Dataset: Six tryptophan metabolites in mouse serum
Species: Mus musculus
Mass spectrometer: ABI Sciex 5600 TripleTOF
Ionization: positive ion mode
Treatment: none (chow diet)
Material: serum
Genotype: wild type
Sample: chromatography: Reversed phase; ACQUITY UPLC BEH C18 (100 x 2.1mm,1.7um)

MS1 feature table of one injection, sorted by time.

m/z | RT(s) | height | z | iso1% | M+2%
533.2480 | 389 | 2.3e2 | - | - | -
560.8057 | 389 | 2.2e2 | - | - | -
564.3488 | 389 | 2.1e2 | - | - | -
237.1098 | 389 | 1.4e2 | - | - | -
375.1981 | 391 | 2.8e2 | - | - | -
308.0898 | 391 | 1.8e2 | - | - | -
576.6982 | 391 | 1.2e2 | - | - | -
142.9642 | 391 | 1.2e2 | - | - | -
404.7517 | 391 | 1.2e2 | - | - | -
959.5544 | 394 | 2.4e2 | - | - | -
616.3392 | 394 | 2.4e2 | - | - | -
279.1203 | 394 | 2.2e2 | - | - | -
658.3784 | 394 | 1.6e2 | - | - | -
161.0955 | 394 | 1.6e2 | - | - | -
929.5447 | 396 | 8.8e2 | 1 | 70 | -
372.2594 | 396 | 7.1e2 | - | - | -
429.2691 | 396 | 7.1e2 | - | - | -
355.2339 | 396 | 6.7e2 | - | - | -
400.2889 | 396 | 5.6e2 | - | - | -
454.2859 | 396 | 4.8e2 | 2 | 34 | -
594.3564 | 396 | 3.7e2 | 2 | 87 | -
476.2727 | 396 | 2.6e2 | - | - | -
671.8734 | 396 | 2.3e2 | - | - | -
515.8188 | 396 | 2.3e2 | - | - | -
281.1954 | 396 | 2.1e2 | - | - | -
605.3478 | 396 | 1.7e2 | - | - | -
326.2540 | 396 | 1.6e2 | - | - | -
195.9114 | 396 | 1.5e2 | - | - | -
236.9401 | 396 | 1.5e2 | - | - | -
71.9286 | 396 | 8.0e1 | - | - | -
303.1775 | 399 | 1.8e3 | 1 | 13 | -
721.4242 | 399 | 1.6e3 | 1 | 40 | -
391.1932 | 399 | 6.2e2 | - | - | -
552.2554 | 399 | 5.8e2 | - | - | -
856.3743 | 399 | 5.6e2 | - | - | -
672.3750 | 399 | 4.2e2 | - | - | -
350.2234 | 399 | 3.8e2 | 2 | 68 | -
608.3462 | 399 | 3.7e2 | - | - | -
459.0966 | 399 | 3.7e2 | - | - | -
997.5961 | 399 | 3.6e2 | 2 | 66 | -
699.4401 | 399 | 3.2e2 | - | - | -
782.9495 | 399 | 2.6e2 | - | - | -
744.4995 | 399 | 2.4e2 | - | - | -
460.2838 | 399 | 2.1e2 | - | - | -
209.1162 | 399 | 2.1e2 | - | - | -
683.3668 | 399 | 1.9e2 | - | - | -
186.9569 | 399 | 1.9e2 | - | - | -
249.1100 | 399 | 1.2e2 | - | - | -
307.0815 | 399 | 1.1e2 | - | - | -
112.9553 | 402 | 5.0e2 | - | - | -
649.8909 | 402 | 3.5e2 | 2 | 93 | -
544.3353 | 402 | 2.0e2 | - | - | -
217.1049 | 402 | 1.7e2 | - | - | -
885.5203 | 402 | 1.6e2 | - | - | -
241.1425 | 404 | 9.8e2 | - | - | -
532.2986 | 404 | 2.5e2 | - | - | -
288.1803 | 404 | 1.4e2 | - | - | -
257.0731 | 407 | 8.8e2 | - | - | -
265.1037 | 407 | 3.1e2 | - | - | -
571.3521 | 407 | 1.9e2 | - | - | -
832.4926 | 409 | 1.3e3 | 1 | 52 | -
727.4047 | 409 | 7.3e2 | 1 | 41 | -
738.8983 | 409 | 5.3e2 | - | - | -
783.4423 | 409 | 4.8e2 | 2 | 74 | -
664.3768 | 409 | 4.8e2 | - | - | -
761.9356 | 409 | 4.5e2 | 2 | 89 | -
644.3182 | 409 | 3.9e2 | - | - | -
782.7808 | 409 | 2.5e2 | - | - | -
599.8701 | 409 | 2.3e2 | - | - | -
800.4635 | 409 | 2.3e2 | - | - | -
825.4703 | 409 | 2.0e2 | - | - | -
576.3490 | 409 | 2.0e2 | - | - | -
279.0939 | 409 | 1.8e2 | - | - | -
171.1005 | 409 | 1.6e2 | - | - | -
89.9394 | 409 | 1.3e2 | - | - | -
245.1377 | 412 | 1.2e3 | - | - | -
153.0906 | 412 | 9.8e2 | - | - | -
356.0693 | 412 | 7.1e2 | - | - | -
565.3531 | 412 | 6.7e2 | 2 | 64 | -
587.3373 | 412 | 6.6e2 | 2 | 104 | -
602.3429 | 412 | 4.8e2 | 2 | 41 | -
405.7597 | 412 | 4.8e2 | 2 | 33 | -
706.3996 | 412 | 4.7e2 | 2 | 64 | -
705.4260 | 412 | 3.9e2 | 2 | 94 | -
817.4653 | 412 | 3.9e2 | - | - | -
755.3859 | 412 | 3.8e2 | - | - | -
297.1305 | 412 | 3.4e2 | - | - | -
719.4069 | 412 | 3.3e2 | 2 | 68 | -
846.4789 | 412 | 2.8e2 | - | - | -
193.0847 | 412 | 2.7e2 | - | - | -
663.8756 | 412 | 2.6e2 | - | - | -
657.8747 | 412 | 2.6e2 | - | - | -
622.3470 | 412 | 2.5e2 | - | - | -
483.2737 | 412 | 2.4e2 | - | - | -
358.2014 | 412 | 2.3e2 | - | - | -
143.9588 | 412 | 2.2e2 | - | - | -
738.3964 | 412 | 2.1e2 | - | - | -
163.0750 | 412 | 2.0e2 | - | - | -
627.8840 | 412 | 1.5e2 | - | - | -
172.9763 | 412 | 1.3e2 | - | - | -
